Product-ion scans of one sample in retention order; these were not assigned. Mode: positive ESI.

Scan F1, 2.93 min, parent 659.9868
90.9464 5
325.2054 36
326.2079 6
327.1499 6
327.2175 38
328.2190 5
337.1746 5
339.1825 35
340.1848 7
341.1994 100
342.2001 17
343.2141 45
345.1968 6
345.2321 18
354.1686 5
355.1802 25
355.2115 20
356.1806 21
356.2144 8
357.1973 45
358.1945 19
359.2084 13
361.2297 5
468.8944 5
469.8657 5
602.0132 12
622.0411 7

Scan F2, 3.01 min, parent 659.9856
133.0786 5
190.0302 5
231.0841 6
283.1597 5
325.2045 25
326.2050 6
327.1863 5
327.2171 19
339.1844 52
340.1828 13
341.1986 100
342.2021 22
343.1409 6
343.2160 72
344.2207 18
345.2313 16
346.2037 5
353.0684 5
353.1623 7
353.1992 6
353.3796 5
354.1946 7
355.1772 43
355.2139 23
356.1781 17
356.2148 12
357.1934 13
357.2303 10
359.1810 5
359.2115 12
359.2517 9
361.2282 6
389.2179 11
454.8587 7
602.0244 5
622.0207 5

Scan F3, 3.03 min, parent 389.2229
105.0435 2
143.0620 2
151.0528 2
163.0533 2
169.0376 2
177.0764 2
189.0396 2
195.1000 3
197.1133 3
199.0960 2
207.0534 2
217.0523 2
225.1524 2
233.0980 2
245.9238 2
267.1563 2
310.8920 2
323.1039 2
341.1721 5
343.1790 2
356.2458 2
357.1902 2
359.1828 4
374.1594 2
387.1684 3
387.2043 9
389.2225 100

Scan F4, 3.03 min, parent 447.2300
123.0904 3
157.0817 4
161.0776 3
210.9133 3
253.0564 4
315.2304 4
323.1565 3
325.2037 4
341.1703 7
348.0179 3
359.1822 8
369.1925 9
370.2087 4
373.1605 3
375.1805 4
385.1914 43
386.1909 4
387.2066 37
388.2005 9
389.2213 9
423.2117 4
429.2166 6
445.2140 100
447.2286 71

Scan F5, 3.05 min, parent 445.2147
119.0602 1
359.1834 2
369.1966 3
385.1909 38
386.1945 12
387.2047 7
388.2145 1
445.2147 100

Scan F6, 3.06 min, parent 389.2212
93.0410 6
95.0222 4
131.0630 5
133.0762 6
135.0578 8
146.0476 4
187.1292 5
187.8230 4
206.9120 5
211.0859 4
278.9579 6
292.8895 6
327.1472 4
336.9452 6
342.1655 6
359.1780 14
361.2083 4
387.2066 49
389.2205 100

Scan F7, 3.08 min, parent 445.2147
140.0463 1
365.1644 1
385.1909 37
386.1947 8
387.2050 7
388.2099 2
427.3038 2
445.2141 100

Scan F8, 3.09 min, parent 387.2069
105.0471 2
124.0607 2
133.0793 3
143.0633 3
159.0976 2
199.0945 2
215.1270 2
281.1040 2
313.1707 2
315.1419 2
325.2061 2
327.1781 2
329.1318 2
341.1649 4
353.1739 2
355.9438 2
359.1729 3
360.1848 2
367.1782 2
369.1934 3
371.1964 2
385.1987 5
387.2068 100

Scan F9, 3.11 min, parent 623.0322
289.9318 5
290.9148 4
331.9452 10
351.9503 7
353.9465 4
373.9567 3
393.9632 17
395.9609 3
413.9703 11
415.9660 11
455.9833 16
457.9788 5
475.9904 18
477.9854 31
478.9853 4
540.0043 78
541.0067 10
558.0153 28
559.0202 4
623.0320 100

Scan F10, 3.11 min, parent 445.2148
162.1068 1
359.1797 1
370.2568 1
385.1905 33
386.1956 8
387.2034 4
445.2144 100

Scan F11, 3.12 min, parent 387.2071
81.0058 4
105.0434 6
107.0569 4
135.0568 6
137.0693 4
143.0682 6
147.0920 5
180.9949 5
183.0927 5
245.0692 4
280.1129 5
293.1393 4
297.9833 4
315.1521 6
325.2035 9
341.1686 21
359.1805 13
371.1701 6
378.1957 4
385.1982 21
387.2067 100

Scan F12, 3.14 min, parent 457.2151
397.1917 31
398.1929 9
399.1698 1
457.2153 100

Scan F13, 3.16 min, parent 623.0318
269.9232 4
289.9318 5
290.9169 4
331.9454 8
351.9525 6
353.9465 4
393.9648 15
413.9713 11
415.9672 12
455.9828 16
457.9813 4
475.9894 18
477.9857 30
540.0035 86
541.0069 9
558.0157 25
623.0315 100

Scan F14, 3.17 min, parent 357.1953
84.9294 3
107.0592 4
131.0638 6
137.0381 5
141.0525 4
143.0617 4
145.0449 4
145.0809 6
147.0600 5
147.0951 3
148.9912 3
155.0606 5
159.0578 3
159.0951 3
164.0588 5
169.0822 4
172.0681 3
172.9929 4
173.1119 5
176.0957 4
181.0836 4
183.0999 5
195.0997 5
217.1041 5
223.1369 3
227.1266 4
236.8893 3
240.0133 3
253.1835 6
295.1904 3
313.1980 14
329.1924 4
339.1866 8
355.1855 14
355.2148 32
357.1952 100

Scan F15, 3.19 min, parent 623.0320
269.9240 5
289.9314 7
290.9165 5
291.9279 4
331.9443 9
351.9529 7
353.9471 4
393.9642 20
413.9710 12
415.9675 12
455.9825 14
457.9808 5
475.9908 17
477.9859 31
540.0041 87
541.0046 9
558.0154 26
559.0165 4
623.0320 100

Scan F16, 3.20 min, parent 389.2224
105.0452 3
119.0614 3
128.9998 3
131.0624 5
147.0555 3
166.8875 3
171.0603 4
200.8894 3
227.1614 3
289.1380 3
299.1119 3
328.2141 3
333.9480 3
341.1650 3
357.2106 3
359.1852 11
371.1770 5
373.1474 3
373.1878 3
387.1659 6
387.2080 20
389.2224 100

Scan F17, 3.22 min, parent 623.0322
269.9242 4
289.9331 6
290.9155 4
291.9269 4
331.9442 11
333.9423 4
351.9507 7
353.9485 4
373.9583 5
393.9642 21
395.9601 4
413.9712 14
415.9674 13
455.9832 17
457.9794 5
475.9901 18
477.9854 34
540.0037 86
541.0046 9
558.0150 29
623.0314 100

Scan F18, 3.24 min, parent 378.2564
105.0446 5
107.0590 8
109.0747 8
119.0614 7
123.0924 6
133.0770 7
135.0580 16
149.0739 17
151.0543 33
163.0556 64
164.0591 10
165.0709 100
166.0732 15
175.0915 6
177.0713 47
178.0732 6
187.0962 7
189.0740 24
191.0881 30
199.0937 9
203.0897 59
204.0923 11
205.1046 18
213.1107 6
217.1074 14
231.1233 9
245.1392 7
255.1591 10
273.1326 7
273.1720 31
283.1578 39
301.1671 47
302.1719 11
333.1966 78
334.1995 11
339.1826 13

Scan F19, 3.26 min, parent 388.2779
91.0256 39
107.0585 54
135.0909 39
145.0807 37
147.0590 42
149.0754 35
149.1108 38
159.0953 80
160.9068 49
171.0971 52
193.0329 39
197.0829 37
198.1205 45
247.9228 34
327.2238 83
339.1635 51
342.2353 34
360.1906 46
361.2828 35
373.1549 63
385.1898 42
386.1879 100
388.2765 49

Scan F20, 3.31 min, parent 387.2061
84.9307 3
121.0773 2
133.0771 2
147.0948 2
149.0378 2
149.0765 2
161.0684 2
173.0756 2
229.1353 2
237.0300 2
285.1676 3
299.1105 5
341.1717 9
343.1903 2
357.1943 3
359.1783 7
371.1799 2
385.1891 10
385.2313 4
387.2057 100

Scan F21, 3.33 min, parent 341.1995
91.0237 3
105.0411 3
107.0596 4
117.0432 4
119.0594 3
129.0474 3
131.0628 4
135.0930 4
142.0559 3
147.0977 7
149.0765 4
149.1102 3
159.0927 3
171.0950 3
175.0884 5
199.0943 4
208.1057 3
212.1346 3
213.1087 3
227.1582 3
230.9458 4
251.1258 3
285.2086 3
325.2025 3
339.1852 5
341.1986 100

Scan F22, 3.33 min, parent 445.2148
199.0913 1
203.0891 2
285.1717 2
367.1798 18
368.1831 4
385.1907 39
386.1946 10
387.2013 3
427.2037 13
428.2073 3
443.2038 1
445.2142 100

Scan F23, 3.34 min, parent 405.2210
105.0435 55
133.0415 12
143.0634 21
145.0784 14
155.0641 23
157.0801 20
159.0953 11
165.0706 12
166.0573 13
167.0647 12
169.0807 21
171.0972 39
181.0820 88
182.0873 21
183.0970 27
187.0936 13
195.0987 13
197.1146 17
199.0940 94
200.0977 14
203.0891 16
207.0995 14
209.0794 58
210.0840 12
225.1117 15
227.0902 42
239.1640 17
241.1081 35
243.1239 11
249.1499 13
267.1608 43
285.1725 43
295.1574 100
296.1616 16
313.1692 58
314.1732 11

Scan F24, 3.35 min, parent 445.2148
199.0946 2
313.1699 2
367.1796 21
368.1831 5
385.1914 42
386.1941 12
387.1992 1
427.2038 14
428.2065 4
445.2142 100

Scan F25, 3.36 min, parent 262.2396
67.0237 2
69.0372 2
77.0087 1
79.0245 7
81.0405 9
82.0434 2
91.0256 7
92.0289 1
93.0415 14
95.0201 1
95.0574 11
105.0431 18
106.0467 2
107.0592 16
108.0629 1
109.0749 12
119.0377 2
119.0604 17
120.0653 3
121.0768 10
123.0925 5
131.0627 1
133.0781 13
134.0823 2
135.0935 7
137.1103 1
145.0778 1
147.0943 11
148.1003 1
149.1112 3
161.1115 17
162.1152 3
169.0809 1
173.1120 2
175.1283 6
262.2391 100

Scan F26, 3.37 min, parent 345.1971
91.0264 14
105.0433 25
117.0459 10
119.0619 11
121.0751 8
131.0609 8
133.0404 8
133.0773 12
143.0626 25
145.0793 21
147.0580 18
157.0465 9
157.0794 21
159.0954 9
161.1132 10
169.0794 16
171.0966 19
181.0812 32
183.0972 20
187.1290 10
195.1001 8
199.0948 48
200.0961 8
209.0779 8
211.1333 10
213.1105 8
225.1452 8
227.0914 23
259.1240 10
267.1618 8
269.1763 9
285.1740 10
295.1555 15
313.1678 16
343.1809 38
343.2133 100

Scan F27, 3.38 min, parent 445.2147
365.1631 85
366.1680 16
367.1778 16
383.1749 13
384.1781 3
385.1913 25
386.1941 7
425.1873 100
426.1920 28
427.1999 14
443.1988 47
445.2144 72

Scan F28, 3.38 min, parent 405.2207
105.0435 36
131.0612 16
135.0583 19
143.0634 24
145.0794 22
147.0594 20
155.0640 24
157.0435 18
157.0790 21
165.0708 17
166.0570 15
169.0806 26
171.0960 40
173.0763 18
181.0821 100
182.0862 18
183.0988 30
195.0991 22
197.1156 20
199.0938 96
203.0886 21
207.0983 16
209.0789 47
215.0914 16
227.0908 36
237.1480 16
239.1664 21
241.1077 39
265.1458 21
267.1608 51
283.1574 21
285.1735 26
295.1569 87
311.1553 21
313.1697 41
403.2014 23

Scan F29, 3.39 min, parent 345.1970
107.0599 4
119.0612 6
133.0782 3
143.0645 5
147.0930 3
159.0950 4
161.1104 3
171.0967 5
181.0814 3
185.1128 3
187.0950 4
251.1663 5
343.1780 100
343.2153 72

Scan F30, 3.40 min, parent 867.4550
425.1887 14
426.1909 5
443.1991 100
444.2030 36
445.2123 24
446.2146 7

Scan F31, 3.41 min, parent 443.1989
365.1643 83
366.1685 20
367.1777 7
383.1758 16
384.1785 4
385.1910 12
425.1876 100
426.1912 24
427.2023 26
428.2074 5
443.1989 53

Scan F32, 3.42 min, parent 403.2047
105.0434 46
119.0613 12
129.0464 12
131.0613 23
133.0408 14
143.0632 14
145.0790 18
155.0636 21
157.0794 21
167.0648 12
169.0808 23
171.0976 29
173.0769 12
181.0824 80
182.0877 14
183.0975 27
195.0988 14
197.1149 22
199.0942 80
203.0894 20
207.1011 18
209.0811 57
215.0893 12
225.1117 13
227.0913 35
237.1501 16
239.1648 25
241.1083 31
243.1235 12
267.1619 47
283.1569 15
285.1725 37
295.1584 100
296.1609 14
303.1495 13
313.1690 48

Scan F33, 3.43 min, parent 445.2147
365.1640 16
366.1680 3
367.1819 17
368.1838 7
383.1755 11
385.1909 23
386.1936 6
425.1876 15
426.1912 4
427.2032 100
428.2071 27
429.2102 3
443.1987 17
445.2143 98

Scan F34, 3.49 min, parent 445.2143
151.0554 2
185.1189 2
187.0551 2
187.0910 2
227.0927 2
295.1547 3
311.1578 2
314.1699 2
325.2056 2
359.1815 3
365.1631 18
366.1667 4
367.1829 6
368.1870 2
375.1734 2
383.1759 7
384.1764 4
385.1914 53
386.1954 10
387.2031 3
425.1870 15
426.1906 5
427.2048 23
428.2034 5
443.1953 11
445.2142 100

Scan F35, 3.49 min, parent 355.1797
79.0248 6
81.0417 6
84.9288 4
105.0424 10
119.0598 14
121.0753 6
125.0342 4
130.9785 4
131.0587 8
144.0741 4
147.0617 6
147.0940 5
161.1125 5
164.9996 6
171.0969 7
181.0773 4
183.0977 8
185.0776 7
215.1269 5
239.0610 5
250.9217 6
262.1676 6
279.1393 6
297.0440 6
299.1535 8
311.1548 12
335.1660 4
339.1897 7
353.1090 4
353.1881 6
355.1793 100

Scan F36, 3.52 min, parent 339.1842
93.0419 8
97.0384 4
105.0447 6
107.0575 4
108.0618 5
117.0452 5
119.0620 13
133.0787 5
144.0721 7
146.0829 9
147.0967 4
159.0994 15
161.0784 5
171.0646 6
171.0975 4
173.1138 5
185.0279 4
188.8999 4
195.0221 4
201.1468 4
211.1389 4
222.9845 6
339.1830 100

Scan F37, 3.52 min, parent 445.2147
91.0284 2
113.0701 1
123.0592 1
133.0792 1
163.0555 1
168.0839 1
180.9113 1
203.0516 1
209.0786 1
227.0885 1
305.0999 1
307.1160 1
323.1927 2
339.0608 1
341.1681 2
351.1488 2
359.1805 2
365.1645 11
366.1655 2
367.1815 1
368.1836 1
383.1792 13
384.1759 3
385.1915 17
386.1908 5
387.1791 2
389.2196 1
401.1876 1
405.1443 1
411.1772 1
425.1917 5
426.1934 2
427.2024 6
428.2083 1
443.1989 18
445.2140 100

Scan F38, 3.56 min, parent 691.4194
355.1797 11
355.2157 13
356.2200 3
357.1952 100
358.1976 22
359.2076 4

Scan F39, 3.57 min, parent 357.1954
93.0435 3
95.0566 3
97.0006 2
105.0412 2
119.0570 2
121.0778 3
131.0637 3
133.0778 3
142.0558 2
143.0618 3
145.0793 2
146.0863 2
147.0948 4
157.0781 4
159.0958 3
171.0657 2
171.0991 3
173.1109 4
183.0959 2
186.0906 2
189.0683 2
196.0744 2
197.0840 2
199.0940 2
199.1314 4
211.0932 2
220.9154 2
281.1463 2
283.1521 3
335.1484 2
339.1876 3
341.1641 3
341.1964 2
355.1793 15
355.2160 15
357.1953 100

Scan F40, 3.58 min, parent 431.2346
91.0272 1
110.9518 1
115.0612 1
133.0781 2
145.0802 1
151.0521 4
159.0962 1
171.0961 2
175.1291 1
183.0970 1
203.0403 1
336.9502 1
355.2127 1
359.1850 1
369.1967 1
371.1744 4
371.2112 31
372.2165 8
373.0959 1
373.1877 3
373.2251 5
387.2048 1
388.2133 1
406.2248 1
413.1880 1
415.2388 1
429.2179 2
429.2608 1
431.2345 100

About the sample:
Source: Sarcophyton glaucum
Instrument: maXis
Study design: Extracts of soft corals collected around an island in Indonesia were profiled by LC-MS/MS for molecular networking of diterpenoids such as cembranes. Samples are individual coral colonies plus reference samples, with no experimental intervention.
Preparation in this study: Dried coral extracted with dichloromethane-methanol (1:1); reverse-phase C18 LC, ESI positive mode on a Bruker maXis QTOF.
Sample: extract: dichloromethane-methanol (1:1); method: C18 reverse phase, ESI positive, maXis; material: soft coral, dried; setting: marine, 5-30 m depth
Project: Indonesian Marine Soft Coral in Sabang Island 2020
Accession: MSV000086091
